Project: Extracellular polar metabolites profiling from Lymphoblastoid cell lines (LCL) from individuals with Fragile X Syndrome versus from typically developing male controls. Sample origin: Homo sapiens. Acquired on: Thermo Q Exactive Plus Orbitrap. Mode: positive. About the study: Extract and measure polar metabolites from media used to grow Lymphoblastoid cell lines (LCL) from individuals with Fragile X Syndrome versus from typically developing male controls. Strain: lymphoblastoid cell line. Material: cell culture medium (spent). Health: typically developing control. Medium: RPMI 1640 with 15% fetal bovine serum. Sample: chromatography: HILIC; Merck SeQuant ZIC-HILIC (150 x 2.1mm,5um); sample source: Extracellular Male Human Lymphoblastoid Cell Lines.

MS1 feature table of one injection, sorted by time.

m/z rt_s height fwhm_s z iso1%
313.175 685 3.6e4 67 - -
137.071 685 3.4e4 9 - -
659.238 685 3.1e4 20 - -
154.097 685 2.3e4 10 - -
138.052 686 7.2e4 20 - -
115.082 686 6.6e4 10 - -
373.014 686 3.9e4 29 - -
309.973 686 3.3e4 38 - -
168.102 686 2.3e4 19 - -
151.035 686 2.2e4 15 - -
265.187 688 1.9e5 19 1 12
163.107 688 9.8e4 16 - -
441.065 688 7.3e4 16 - -
221.149 688 6.8e4 19 - -
345.083 688 6.6e4 20 - -
133.088 688 5.6e4 16 - -
169.017 688 5.0e4 22 - -
156.082 688 4.6e4 19 - -
295.150 688 3.8e4 13 - -
178.058 688 3.7e4 51 - -
394.984 688 3.2e4 35 - -
198.091 688 3.1e4 13 - -
289.153 688 2.9e4 9 - -
108.057 688 2.7e4 96 - -
106.052 688 2.5e4 23 - -
107.061 688 2.5e4 23 - -
407.127 688 2.4e4 15 - -
90.092 689 3.8e5 15 - -
297.019 689 1.5e5 32 - -
98.060 689 1.5e5 22 - -
323.101 689 1.1e5 17 - -
385.132 689 9.3e4 19 - -
162.076 689 5.8e4 17 - -
188.049 689 5.2e4 25 - -
193.035 689 4.9e4 17 - -
182.081 689 3.6e4 55 - -
760.218 689 3.3e4 96 - -
150.055 689 3.2e4 73 - -
385.144 689 2.6e4 13 - -
197.153 689 2.6e4 19 - -
309.150 689 2.5e4 10 - -
344.076 689 2.3e4 22 - -
131.089 689 2.2e4 13 - -
344.184 691 1.2e5 17 - -
171.053 691 7.7e4 23 - -
344.085 691 5.9e4 20 - -
948.326 691 3.1e4 23 - -
191.139 692 3.7e5 15 1 10
321.106 692 2.9e5 17 - -
134.094 692 2.7e5 17 - -
71.069 692 2.6e5 19 - -
343.088 692 1.8e5 19 - -
287.156 692 1.8e5 20 1 21
309.138 692 1.6e5 20 - -
407.115 692 1.2e5 22 - -
322.103 692 8.0e4 16 - -
429.096 692 7.0e4 22 - -
178.064 692 6.8e4 19 - -
419.245 692 6.3e4 16 - -
287.168 692 5.3e4 22 - -
485.204 692 4.8e4 16 - -
131.082 692 3.8e4 34 - -
175.131 692 3.6e4 25 - -
104.037 692 3.5e4 7 - -
151.039 692 3.0e4 23 - -
188.107 692 2.5e4 41 - -
275.037 693 1.7e5 26 - -
331.132 693 1.7e5 23 - -
117.068 693 1.5e5 13 - -
116.084 693 1.3e5 10 - -
230.043 693 1.2e5 22 - -
157.097 693 8.7e4 28 - -
232.038 693 6.3e4 19 - -
497.160 693 6.0e4 16 - -
133.086 693 6.0e4 32 - -
354.205 693 5.9e4 15 - -
441.227 693 5.0e4 13 - -
463.046 693 4.9e4 22 - -
145.027 693 4.8e4 15 - -
231.041 693 4.4e4 23 - -
147.065 693 3.7e4 38 - -
133.048 693 3.4e4 19 - -
197.044 693 3.2e4 32 - -
159.076 693 2.9e4 25 - -
146.117 693 2.8e4 12 - -
186.053 695 1.5e5 17 - -
463.209 695 7.6e4 19 - -
133.105 695 7.0e4 19 - -
116.111 695 4.3e4 12 - -
209.153 695 3.2e4 56 - -
90.055 695 3.0e4 35 - -
292.102 696 3.0e5 50 1 16
133.103 696 1.8e5 10 - -
366.139 696 1.7e5 61 1 17
256.081 696 3.9e4 93 - -
122.060 696 3.8e4 34 - -
451.091 696 3.5e4 22 - -
117.077 696 3.5e4 23 - -
133.112 696 3.1e4 15 - -
657.234 698 3.9e5 60 1 28
